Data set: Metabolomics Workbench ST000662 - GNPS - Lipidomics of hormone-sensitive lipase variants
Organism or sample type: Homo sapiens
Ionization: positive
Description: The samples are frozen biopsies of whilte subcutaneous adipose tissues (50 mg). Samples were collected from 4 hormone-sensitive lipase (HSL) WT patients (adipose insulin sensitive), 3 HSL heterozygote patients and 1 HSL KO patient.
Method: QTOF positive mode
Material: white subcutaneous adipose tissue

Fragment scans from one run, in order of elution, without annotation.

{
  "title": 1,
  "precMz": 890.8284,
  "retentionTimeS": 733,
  "ms2": [[59.0646, 9], [575.5013, 3], [577.5181, 11], [589.5180, 11], [590.5210, 7], [591.5333, 100], [592.5361, 4], [593.5439, 7], [602.5212, 4], [603.5329, 51], [604.5354, 2], [605.5471, 7], [617.5479, 13], [832.7156, 3], [855.7448, 3], [873.7755, 7], [887.9773, 2]]
}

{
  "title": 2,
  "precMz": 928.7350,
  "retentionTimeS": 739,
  "ms2": [[599.5030, 2], [601.5174, 30], [602.5199, 2], [603.5331, 21], [604.5380, 2], [605.5472, 7], [607.5583, 2], [627.5323, 9], [628.5385, 6], [629.4780, 2], [629.5483, 66], [630.5505, 3], [631.5631, 29], [655.5612, 2], [893.7936, 2], [911.8011, 20], [925.8434, 3], [928.7374, 100]]
}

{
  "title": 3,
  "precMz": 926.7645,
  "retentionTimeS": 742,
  "ms2": [[339.2883, 5], [577.5172, 22], [579.5276, 5], [599.5024, 14], [601.5173, 27], [603.5341, 40], [604.5346, 7], [605.5493, 28], [625.5188, 18], [626.5209, 7], [627.5332, 100], [629.5489, 45], [631.5619, 5], [653.5477, 21], [891.7757, 8], [909.7876, 62]]
}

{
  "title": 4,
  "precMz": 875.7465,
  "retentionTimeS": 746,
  "ms2": [[263.2373, 2], [265.2532, 2], [574.4897, 2], [575.5023, 52], [576.5060, 100], [577.5176, 37], [578.5210, 68], [601.5175, 39], [602.5214, 85], [603.5314, 10], [604.5359, 19], [840.7496, 3], [858.7598, 18], [873.0085, 4]]
}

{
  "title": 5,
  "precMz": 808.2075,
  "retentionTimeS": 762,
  "ms2": [[509.4568, 3], [535.4708, 3], [537.4888, 2], [549.4841, 4], [555.1674, 2], [563.5031, 3], [614.1797, 93], [616.1763, 8], [808.2067, 100]]
}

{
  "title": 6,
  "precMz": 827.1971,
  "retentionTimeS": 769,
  "ms2": [[571.1796, 5], [573.1560, 1], [574.1565, 1], [615.1650, 5], [616.1758, 1], [617.1779, 6], [631.1741, 1], [632.1717, 12], [633.1732, 80], [649.1708, 1], [809.1949, 3], [827.2003, 100]]
}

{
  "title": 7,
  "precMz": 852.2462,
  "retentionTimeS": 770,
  "ms2": [[557.1619, 2], [578.5217, 1], [579.5223, 1], [616.1757, 77], [852.2509, 100]]
}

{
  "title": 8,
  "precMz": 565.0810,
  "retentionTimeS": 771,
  "ms2": [[116.9688, 3], [195.0362, 26], [268.9498, 3], [295.0007, 2], [310.9966, 5], [329.0071, 14], [353.0426, 3], [369.8881, 1], [371.0544, 100], [565.0804, 8]]
}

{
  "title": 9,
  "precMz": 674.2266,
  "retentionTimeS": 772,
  "ms2": [[557.1621, 6], [614.1794, 28], [616.1752, 100], [674.2271, 20]]
}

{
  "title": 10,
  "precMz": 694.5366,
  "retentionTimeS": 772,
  "ms2": [[253.2514, 1], [407.2571, 2], [557.1574, 2], [579.5334, 100], [616.1737, 11], [616.2120, 1], [634.1754, 1], [674.2366, 1], [677.5097, 2], [694.5367, 17]]
}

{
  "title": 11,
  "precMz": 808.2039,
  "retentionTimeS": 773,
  "ms2": [[555.1687, 2], [614.1806, 92], [616.1743, 15], [808.2075, 100]]
}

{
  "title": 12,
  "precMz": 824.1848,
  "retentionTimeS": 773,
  "ms2": [[523.4637, 2], [524.4703, 2], [525.4812, 2], [549.4893, 2], [550.4989, 4], [551.4913, 4], [555.1615, 1], [557.1429, 1], [558.1651, 1], [570.1453, 1], [578.5182, 2], [579.5310, 2], [586.1632, 7], [612.1512, 4], [614.1840, 15], [616.1765, 10], [618.1689, 1], [619.1624, 3], [630.1666, 67], [632.1736, 5], [706.2007, 2], [762.6973, 1], [763.8938, 1], [764.2330, 1], [806.1590, 2], [806.1984, 1], [821.5813, 1], [824.1916, 100]]
}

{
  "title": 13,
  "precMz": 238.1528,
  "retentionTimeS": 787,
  "ms2": [[84.0836, 28], [88.9408, 9], [95.0243, 7], [98.9784, 6], [112.0531, 11], [116.9689, 100], [117.9724, 53], [127.0891, 6], [134.9780, 11], [135.9858, 7], [136.0529, 6], [136.9226, 15], [137.0355, 11], [137.0730, 8], [138.0682, 6], [154.0599, 11], [154.0970, 23], [165.0892, 6], [165.1309, 7], [177.9475, 7], [179.0831, 7], [195.0365, 33], [196.0400, 71], [196.1085, 32], [196.1449, 30], [196.9636, 8], [221.1549, 11], [238.1553, 91]]
}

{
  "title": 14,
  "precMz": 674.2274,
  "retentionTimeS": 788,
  "ms2": [[557.1582, 3], [614.1778, 29], [616.1755, 100], [633.1774, 1], [654.1179, 2], [674.2299, 20]]
}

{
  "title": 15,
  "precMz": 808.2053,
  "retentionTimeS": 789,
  "ms2": [[555.1619, 1], [614.1807, 90], [616.1795, 13], [808.2050, 100]]
}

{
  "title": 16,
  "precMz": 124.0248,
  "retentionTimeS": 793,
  "ms2": [[56.0621, 12], [64.9290, 17], [68.0534, 14], [80.0533, 6], [83.0003, 100], [101.0079, 17], [105.9572, 8], [107.0586, 11], [111.0055, 27], [124.0269, 42]]
}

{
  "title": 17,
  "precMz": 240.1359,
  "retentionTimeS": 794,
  "ms2": [[84.0837, 5], [85.0419, 41], [98.9779, 17], [116.9677, 16], [127.0512, 4], [127.0878, 82], [128.0536, 3], [138.9686, 5], [139.0512, 4], [139.0860, 4], [140.0014, 3], [149.0244, 4], [155.1173, 3], [157.9748, 5], [158.0123, 22], [164.0810, 4], [180.9779, 7], [181.0967, 3], [195.0368, 16], [195.1228, 3], [198.0912, 14], [198.1217, 7], [198.1599, 3], [198.9765, 3], [199.0381, 3], [223.1178, 4], [223.1545, 5], [240.1353, 100]]
}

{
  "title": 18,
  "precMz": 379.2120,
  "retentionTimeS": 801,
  "ms2": [[101.0614, 6], [113.1350, 5], [143.1540, 4], [149.0235, 50], [154.9334, 15], [172.9438, 7], [195.0342, 8], [196.9433, 15], [198.9594, 9], [214.9537, 100], [216.9494, 8], [232.9646, 5], [236.1417, 5], [249.0766, 5], [256.9647, 23], [257.0005, 27], [257.9695, 4], [258.9441, 15], [258.9641, 18], [275.0144, 7], [278.0305, 4], [278.1498, 6], [296.9607, 5], [300.9910, 5], [318.9713, 5], [319.0013, 7], [338.9715, 4], [361.1986, 5]]
}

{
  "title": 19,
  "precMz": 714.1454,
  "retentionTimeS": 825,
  "ms2": [[610.1424, 3], [642.1196, 1], [654.1223, 100], [672.1313, 13], [714.1425, 78]]
}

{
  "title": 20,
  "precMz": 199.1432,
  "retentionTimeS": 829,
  "ms2": [[54.9891, 7], [56.9685, 2], [57.9402, 2], [71.9548, 4], [96.9969, 1], [97.9931, 3], [98.9773, 100], [99.0144, 2], [113.9864, 1], [115.0550, 1], [116.9880, 1], [126.9701, 3], [129.1013, 2], [140.0028, 34], [140.0394, 2], [141.0990, 2], [144.9556, 2], [157.0985, 7], [157.9752, 10], [158.0131, 22], [180.9782, 5], [181.0291, 2], [181.0839, 1], [199.1446, 20]]
}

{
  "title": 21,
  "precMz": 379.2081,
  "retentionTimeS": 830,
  "ms2": [[59.0633, 5], [101.0600, 6], [119.0723, 5], [143.1558, 9], [149.0236, 75], [154.9323, 13], [195.0346, 5], [196.9451, 23], [198.9546, 5], [214.9552, 100], [216.9515, 6], [232.9664, 8], [236.1430, 6], [249.0758, 7], [256.9638, 25], [257.0006, 32], [258.9498, 23], [258.9743, 5], [261.1555, 9], [275.0118, 9], [278.0315, 8], [296.1714, 7], [296.9567, 6], [318.9816, 11], [319.0043, 11], [319.0781, 7], [337.2209, 7], [361.0433, 5]]
}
